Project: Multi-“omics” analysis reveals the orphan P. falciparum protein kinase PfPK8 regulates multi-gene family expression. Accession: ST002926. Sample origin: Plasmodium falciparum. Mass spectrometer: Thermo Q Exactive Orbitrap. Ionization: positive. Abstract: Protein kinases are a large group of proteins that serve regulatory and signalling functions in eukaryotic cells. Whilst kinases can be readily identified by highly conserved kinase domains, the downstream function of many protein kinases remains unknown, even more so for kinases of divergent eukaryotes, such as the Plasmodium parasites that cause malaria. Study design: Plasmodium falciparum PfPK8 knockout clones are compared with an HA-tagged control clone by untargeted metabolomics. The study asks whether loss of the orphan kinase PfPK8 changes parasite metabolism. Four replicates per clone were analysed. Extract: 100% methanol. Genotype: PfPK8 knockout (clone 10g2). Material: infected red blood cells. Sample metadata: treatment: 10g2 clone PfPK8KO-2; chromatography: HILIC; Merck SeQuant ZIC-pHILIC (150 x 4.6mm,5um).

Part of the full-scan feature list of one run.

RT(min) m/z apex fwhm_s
11.28 326.181 1.3e5 10
11.30 133.099 1.8e5 11
11.30 740.519 1.5e5 20
11.30 213.178 1.4e5 7
11.30 716.521 1.3e5 12
11.30 996.671 1.2e5 13
11.30 566.428 1.1e5 6
11.31 132.085 2.7e5 10
11.31 176.066 1.7e5 12
11.31 132.140 1.6e5 9
11.31 187.080 1.4e5 6
11.31 132.061 1.2e5 9
11.31 340.192 1.2e5 19
11.33 413.790 3.4e5 61
11.33 227.677 2.2e5 6
11.33 334.260 1.8e5 4
11.33 170.058 1.6e5 8
11.33 745.556 1.5e5 19
11.33 812.540 1.5e5 14
11.35 337.679 1.1e6 15
11.35 187.125 7.5e5 16
11.35 362.192 2.8e5 11
11.35 343.190 2.5e5 15
11.35 393.199 1.5e5 9
11.35 354.078 1.5e5 19
11.35 356.756 1.4e5 10
11.35 187.042 1.2e5 15
11.36 581.341 2.5e5 15
11.36 392.203 2.0e5 9
11.36 188.105 1.9e5 19
11.36 334.185 1.8e5 18
11.36 537.206 1.2e5 12
11.38 253.079 2.4e5 12
11.38 674.350 2.2e5 14
11.38 526.873 1.4e5 11
11.40 338.181 4.9e5 15
11.40 453.276 1.9e5 36
11.41 340.717 1.8e5 4
11.41 209.090 1.6e5 5
11.41 452.359 1.5e5 12
11.41 414.291 1.3e5 4
11.41 356.175 1.2e5 9
11.41 355.222 1.2e5 8
11.43 242.284 5.2e5 77
11.43 219.123 2.6e5 17
11.43 399.235 2.3e5 14
11.43 283.090 2.1e5 15
11.45 257.125 1.9e5 25
11.45 605.550 1.3e5 9
11.46 187.094 4.9e5 14
11.48 150.076 2.2e5 6
11.48 348.773 1.3e5 15
11.49 215.175 8.9e5 253
11.49 355.172 7.2e5 14
11.49 655.344 6.0e5 18
11.49 262.103 5.5e5 13
11.49 260.149 4.6e5 62
11.49 224.128 3.8e5 80
11.49 300.203 3.1e5 6
11.49 194.118 2.6e5 87
11.49 248.149 1.9e5 57
11.49 307.212 1.8e5 9
11.49 471.220 1.8e5 13
11.49 261.108 1.7e5 13
11.49 215.128 1.5e5 7
11.49 393.128 1.5e5 9
11.49 141.091 1.5e5 4
11.49 428.206 1.5e5 13
11.49 516.243 1.4e5 8
11.49 244.174 1.4e5 8
11.49 748.577 1.3e5 6
11.49 150.037 1.2e5 6
11.49 186.136 1.2e5 6
11.51 104.053 7.2e5 11
11.51 172.040 4.6e5 8
11.51 130.966 3.0e5 8
11.51 299.711 3.0e5 28
11.51 377.154 2.7e5 12
11.51 351.251 1.7e5 6
11.51 241.155 1.4e5 42
11.51 225.159 1.3e5 14
11.51 598.418 1.3e5 11
11.51 294.206 1.2e5 16
11.53 223.096 3.6e5 155
11.53 217.140 3.2e5 19
11.53 768.551 1.9e5 62
11.53 212.069 1.9e5 11
11.53 354.148 1.5e5 7
11.53 348.169 1.2e5 8
11.55 104.071 1.1e6 107
11.55 410.190 1.5e5 11
11.55 438.714 1.4e5 8
11.56 388.156 2.5e5 10
11.56 102.055 1.1e5 8
11.58 443.195 2.1e5 12
11.58 144.081 1.2e5 14
11.59 227.079 1.2e6 15
11.59 340.303 4.6e5 21
11.59 286.310 2.4e5 59
11.59 446.224 2.1e5 16
11.59 276.196 1.9e5 55
11.59 453.410 1.6e5 17
11.59 215.043 1.3e5 13
11.59 536.211 1.3e5 13
11.61 243.053 7.7e5 16
11.61 199.069 3.2e5 18
11.61 100.112 2.0e5 26
11.61 416.185 1.3e5 14
11.61 159.092 1.3e5 14
11.61 468.206 1.2e5 14
11.63 177.087 1.0e6 18
11.63 409.187 6.5e5 12
11.63 168.087 5.5e5 7
11.63 511.761 3.8e5 13
11.63 251.164 3.6e5 7
11.63 132.065 2.3e5 49
11.63 249.061 2.1e5 14
11.63 196.105 1.7e5 17
11.63 132.965 1.3e5 6
11.63 177.623 1.3e5 4
11.63 129.102 1.2e5 5
11.65 205.077 1.5e5 8
11.65 334.259 1.3e5 9
11.65 340.327 1.2e5 10
11.66 131.129 3.6e5 90
11.66 577.309 1.6e5 19
11.68 289.158 7.7e5 16
11.68 133.072 2.2e5 63
11.68 173.042 1.9e5 13
11.68 340.717 1.9e5 39
11.68 146.165 1.4e5 30
11.68 322.187 1.4e5 15
11.68 163.075 1.3e5 28
11.68 85.064 1.3e5 53
11.68 236.181 1.2e5 9
11.68 580.287 1.2e5 7
11.70 245.186 3.6e5 101
11.70 151.096 3.5e5 114
11.70 247.129 3.0e5 20
11.70 258.181 1.7e5 104
11.70 235.173 1.4e5 31
11.70 206.139 1.3e5 20
11.70 366.133 1.2e5 11
11.71 218.113 3.7e5 17
11.71 498.231 3.0e5 18
11.75 289.660 2.3e5 16
11.75 537.788 2.0e5 14
11.75 277.083 1.6e5 16
11.76 894.421 5.3e5 14
11.76 579.785 1.2e5 16
11.78 348.756 1.4e5 13
11.80 447.714 5.9e5 14
11.80 857.378 2.6e5 15
11.80 395.178 1.6e5 15
11.80 458.704 1.4e5 12
11.80 247.058 1.4e5 18
11.81 188.128 2.2e5 42
11.81 916.400 1.3e5 13
11.83 266.075 2.4e5 14
11.85 249.096 1.5e5 13
11.85 265.069 1.2e5 12
11.86 429.193 2.9e5 16
11.86 487.178 2.5e5 10
11.86 229.080 1.8e5 19
11.86 100.112 1.8e5 17
11.86 402.094 1.2e5 16
11.88 207.098 7.2e5 18
11.88 112.050 6.3e5 14
11.88 720.320 4.0e5 15
11.88 130.966 2.6e5 7
11.88 344.134 1.3e5 12
11.88 440.184 1.2e5 7
11.88 110.071 1.2e5 17
11.88 742.301 1.1e5 13
11.90 248.124 2.8e5 19
11.90 213.123 2.6e5 61
11.90 262.128 1.5e5 38
11.91 214.101 7.2e5 19
11.91 234.077 5.9e5 77
11.91 380.112 3.6e5 13
11.91 250.051 2.8e5 49
11.91 293.136 1.8e5 24
11.91 339.119 1.7e5 16
11.91 282.049 1.4e5 15
11.91 157.086 1.2e5 15
11.97 361.171 1.9e5 18
11.97 453.410 1.9e5 33
11.97 362.085 1.7e5 14
11.97 340.328 1.2e5 19
12.01 396.706 1.3e5 17
12.03 329.041 1.3e5 15
12.05 147.076 6.2e5 14
12.05 217.068 2.7e5 37
12.05 297.119 2.7e5 14
12.05 123.040 1.1e5 24
12.06 169.058 1.6e5 14
12.08 340.315 2.4e5 29
12.12 100.112 1.7e5 4
12.13 289.049 7.9e5 39
12.13 270.145 3.1e5 28
